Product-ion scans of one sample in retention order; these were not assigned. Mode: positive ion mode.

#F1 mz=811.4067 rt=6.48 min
peak,mass/charge,Abund [%]
1,214.1659,7
2,451.2814,10
3,452.2895,8
4,511.3003,23
5,691.3366,10
6,691.3809,16
7,749.4158,10
8,750.4094,7
9,751.3929,26
10,752.3859,16
11,753.3947,9
12,807.4024,7
13,809.4316,29
14,811.4152,100

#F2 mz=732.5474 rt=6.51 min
peak,mass/charge,Abund [%]
1,117.0905,9
2,177.1117,17
3,221.1324,10
4,315.0272,10
5,380.2919,9
6,433.2555,10
7,437.1857,9
8,497.2843,10
9,509.4225,12
10,608.4354,10
11,617.3312,12
12,667.8091,9
13,715.5103,12
14,732.5468,100

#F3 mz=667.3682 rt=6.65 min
peak,mass/charge,Abund [%]
1,227.2002,42
2,228.2033,11
3,325.2924,11
4,367.2599,14
5,487.3066,10
6,547.3430,11
7,606.3719,12
8,607.3578,18
9,608.3561,11
10,622.0247,12
11,663.4753,11
12,664.4716,11
13,665.3872,17
14,667.3682,100

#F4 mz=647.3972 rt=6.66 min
peak,mass/charge,Abund [%]
1,189.1663,3
2,217.1523,2
3,227.2030,2
4,228.2041,10
5,285.2528,5
6,509.6591,2
7,525.3627,2
8,531.3469,2
9,587.3564,2
10,591.3082,2
11,591.3385,2
12,644.5021,2
13,645.0128,3
14,647.3986,100

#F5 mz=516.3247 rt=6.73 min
peak,mass/charge,Abund [%]
1,117.0924,3
2,139.1164,3
3,177.1034,4
4,179.1362,3
5,227.1923,3
6,255.2290,5
7,291.2227,4
8,309.2767,4
9,315.1414,4
10,315.2316,3
11,477.3213,5
12,489.8040,3
13,513.3351,5
14,516.3227,100

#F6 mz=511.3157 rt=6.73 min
peak,mass/charge,Abund [%]
1,81.0318,7
2,89.0642,8
3,117.0858,5
4,133.0867,13
5,148.1269,5
6,177.1096,5
7,227.2003,100
8,228.2020,15
9,255.2335,16
10,315.7202,5
11,397.2139,7
12,465.3437,5
13,471.3013,5
14,511.3161,73

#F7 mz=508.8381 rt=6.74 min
peak,mass/charge,Abund [%]
1,89.0614,7
2,133.0870,12
3,177.1102,9
4,188.0971,7
5,203.8829,7
6,210.1160,11
7,222.1452,10
8,227.2018,100
9,228.2044,13
10,255.2341,68
11,256.2393,8
12,485.3214,6
13,506.3252,6
14,507.3038,22

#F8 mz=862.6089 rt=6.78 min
peak,mass/charge,Abund [%]
1,89.0593,13
2,133.0850,9
3,177.1104,5
4,221.1381,3
5,255.2317,100
6,256.2360,18
7,409.7731,2
8,639.3521,3
9,845.5882,4
10,860.5770,3
11,862.6082,36

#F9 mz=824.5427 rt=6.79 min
peak,mass/charge,Abund [%]
1,255.2282,3
2,256.2352,1
3,595.3323,3
4,820.5977,1
5,824.5423,100

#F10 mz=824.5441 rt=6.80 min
peak,mass/charge,Abund [%]
1,255.2344,3
2,256.2332,1
3,595.3262,2
4,820.5918,2
5,824.5435,100

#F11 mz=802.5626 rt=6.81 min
peak,mass/charge,Abund [%]
1,89.0591,7
2,133.0857,8
3,177.1096,5
4,255.2322,100
5,256.2347,14
6,257.2393,2
7,265.1631,2
8,299.2607,2
9,431.3369,2

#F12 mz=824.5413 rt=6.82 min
peak,mass/charge,Abund [%]
1,255.2292,2
2,256.2396,1
3,820.5797,2
4,824.5441,100

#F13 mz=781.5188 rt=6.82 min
peak,mass/charge,Abund [%]
1,779.5135,100
2,781.5197,11

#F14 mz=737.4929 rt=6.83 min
peak,mass/charge,Abund [%]
1,735.4868,100
2,737.4935,12

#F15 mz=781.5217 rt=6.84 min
peak,mass/charge,Abund [%]
1,779.5123,100
2,781.5189,11

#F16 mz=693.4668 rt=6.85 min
peak,mass/charge,Abund [%]
1,691.4604,100
2,693.4671,11

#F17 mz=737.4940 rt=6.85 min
peak,mass/charge,Abund [%]
1,735.4871,100
2,737.4920,11

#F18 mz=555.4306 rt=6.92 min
peak,mass/charge,Abund [%]
1,89.0592,4
2,133.0871,4
3,177.1118,2
4,255.2327,100
5,256.2355,18
6,279.2333,4
7,537.3989,14
8,538.4011,6
9,555.4326,6

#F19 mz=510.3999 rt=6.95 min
peak,mass/charge,Abund [%]
1,89.0620,5
2,255.2332,100
3,256.2375,12
4,279.2341,4
5,389.2747,2
6,493.3791,17
7,494.3798,3
8,507.3115,2
9,510.3961,8

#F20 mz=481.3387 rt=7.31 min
peak,mass/charge,Abund [%]
1,117.0600,11
2,133.0841,24
3,134.0845,10
4,135.1003,9
5,203.1751,8
6,269.7207,10
7,271.1521,16
8,283.2654,100
9,284.2692,36
10,342.9732,10
11,361.3132,9
12,444.3507,11
13,479.2966,12
14,479.3522,18

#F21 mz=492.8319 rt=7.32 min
peak,mass/charge,Abund [%]
1,83.0831,8
2,115.0805,10
3,144.0789,10
4,163.1517,8
5,188.1042,13
6,254.1417,9
7,265.1691,8
8,283.2649,100
9,284.2685,33
10,285.2650,20
11,297.2498,8
12,329.2316,9
13,431.9912,10
14,457.8122,10

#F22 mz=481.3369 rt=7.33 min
peak,mass/charge,Abund [%]
1,87.0459,7
2,89.0621,8
3,95.0845,5
4,111.1215,4
5,133.0856,15
6,190.8910,5
7,266.1674,4
8,283.2645,100
9,284.2668,20
10,285.2600,7
11,299.9270,5
12,318.7920,4
13,477.0498,5
14,479.3209,8

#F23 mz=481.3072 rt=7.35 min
peak,mass/charge,Abund [%]
1,85.0994,3
2,89.0587,5
3,124.1195,3
4,133.0854,6
5,177.1127,4
6,223.1412,3
7,226.9197,3
8,239.2344,6
9,259.1235,4
10,283.2637,22
11,284.2332,3
12,284.2660,12
13,466.3861,4
14,481.3070,100

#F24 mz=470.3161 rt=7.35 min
peak,mass/charge,Abund [%]
1,125.1187,12
2,136.1216,13
3,223.1524,13
4,239.2369,22
5,283.2624,100
6,284.2253,12
7,284.2630,18
8,329.3500,20
9,331.2000,12
10,351.6938,11
11,385.2311,13
12,450.4249,12
13,468.4253,12
14,470.3171,43

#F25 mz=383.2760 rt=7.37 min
peak,mass/charge,Abund [%]
1,97.0977,7
2,178.1103,6
3,189.0702,5
4,205.1970,6
5,285.1529,6
6,291.0754,6
7,365.3459,6
8,381.2295,4
9,381.3154,11
10,383.2775,100

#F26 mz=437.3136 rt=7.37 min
peak,mass/charge,Abund [%]
1,80.0564,20
2,80.9790,13
3,89.0627,25
4,98.9828,30
5,121.1045,22
6,123.1153,21
7,133.0867,35
8,229.0549,13
9,283.2633,100
10,285.2621,13
11,377.2521,15
12,386.7786,13
13,435.3087,34
14,435.3378,28

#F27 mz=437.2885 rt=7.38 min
peak,mass/charge,Abund [%]
1,89.0572,11
2,98.9832,70
3,113.1272,9
4,116.9997,10
5,133.0880,39
6,134.0889,13
7,202.8753,9
8,221.1352,14
9,265.1584,11
10,267.1742,9
11,283.2638,91
12,435.3109,28
13,435.3909,13
14,437.2836,100

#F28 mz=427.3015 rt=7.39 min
peak,mass/charge,Abund [%]
1,117.0906,7
2,166.0868,5
3,188.1068,10
4,237.0888,9
5,257.2025,8
6,283.2639,13
7,315.1261,9
8,333.0865,6
9,371.3322,7
10,384.7404,8
11,427.3037,100

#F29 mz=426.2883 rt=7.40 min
peak,mass/charge,Abund [%]
1,81.0723,63
2,109.1009,56
3,146.1049,56
4,153.1467,80
5,161.9702,51
6,166.0835,46
7,239.2514,63
8,282.2910,76
9,283.2624,100
10,284.2631,61
11,301.1393,49
12,307.1853,73
13,356.2650,49

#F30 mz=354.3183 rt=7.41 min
peak,mass/charge,Abund [%]
1,83.0868,11
2,113.0767,16
3,115.0570,10
4,122.0662,9
5,132.0914,11
6,147.0868,9
7,235.2477,18
8,313.2887,20
9,329.2838,9
10,331.3027,100
11,332.3102,16
12,333.3086,11
13,338.3456,11
14,354.3215,48

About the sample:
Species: Homo sapiens
Instrument: maXis
Study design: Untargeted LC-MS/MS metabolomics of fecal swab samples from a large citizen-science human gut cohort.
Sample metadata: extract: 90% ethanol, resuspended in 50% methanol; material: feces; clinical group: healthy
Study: AmericanGut3K dataset
